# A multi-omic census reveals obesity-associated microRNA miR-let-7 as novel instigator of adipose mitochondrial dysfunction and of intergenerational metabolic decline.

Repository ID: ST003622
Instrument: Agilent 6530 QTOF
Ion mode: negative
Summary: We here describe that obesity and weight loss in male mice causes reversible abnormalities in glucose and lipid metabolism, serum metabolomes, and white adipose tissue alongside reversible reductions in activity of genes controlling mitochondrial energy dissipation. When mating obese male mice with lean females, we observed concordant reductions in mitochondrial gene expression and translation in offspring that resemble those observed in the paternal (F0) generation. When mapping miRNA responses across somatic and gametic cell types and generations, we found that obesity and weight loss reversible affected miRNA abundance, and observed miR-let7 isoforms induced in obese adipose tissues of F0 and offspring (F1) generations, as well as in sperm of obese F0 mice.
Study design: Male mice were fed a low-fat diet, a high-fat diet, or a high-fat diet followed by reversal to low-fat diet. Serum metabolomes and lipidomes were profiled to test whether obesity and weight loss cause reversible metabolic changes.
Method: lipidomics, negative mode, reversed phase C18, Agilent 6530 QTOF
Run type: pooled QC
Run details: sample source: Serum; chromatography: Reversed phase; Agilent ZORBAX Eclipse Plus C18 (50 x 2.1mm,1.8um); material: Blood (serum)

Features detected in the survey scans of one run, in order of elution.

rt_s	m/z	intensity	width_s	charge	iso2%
136	218.932	1.1e3	13	-	-
137	101.004	1.2e3	4	-	-
138	523.228	1.2e3	7	-	-
138	155.004	1.0e3	3	-	-
138	360.224	1.6e3	8	-	-
138	376.104	1.0e3	3	-	-
139	441.230	1.8e3	9	1	-
139	291.007	9.5e2	6	-	-
139	291.010	9.8e2	4	-	-
139	116.973	1.3e3	27	-	-
140	279.229	2.1e3	12	-	-
140	374.990	1.1e3	2	-	-
140	174.002	1.5e3	11	-	-
140	545.014	1.3e3	31	-	-
140	353.199	9.5e2	2	-	-
141	159.978	1.3e3	10	-	-
141	277.352	1.3e3	3	-	-
141	383.221	9.7e2	6	-	-
141	113.072	1.5e3	4	-	-
142	225.003	1.4e3	2	-	-
142	216.937	9.8e2	4	-	-
142	422.140	9.8e2	1	-	-
142	265.214	9.4e2	4	-	-
142	276.992	1.7e3	11	-	-
142	306.025	9.9e2	14	-	-
143	441.237	9.8e2	2	-	-
144	217.122	1.1e3	7	-	-
144	171.101	1.1e3	6	-	-
144	596.392	2.1e3	9	1	-
145	663.232	1.1e3	5	-	-
145	321.205	1.5e3	8	-	-
145	639.402	1.2e3	7	-	-
145	494.210	1.0e3	6	-	-
146	471.194	1.3e3	6	-	-
146	353.202	1.2e3	29	-	-
146	395.238	1.1e3	6	-	-
146	397.227	9.7e2	4	-	-
146	309.178	1.7e3	11	-	-
146	733.201	9.3e2	5	-	-
146	365.231	1.5e3	7	1	-
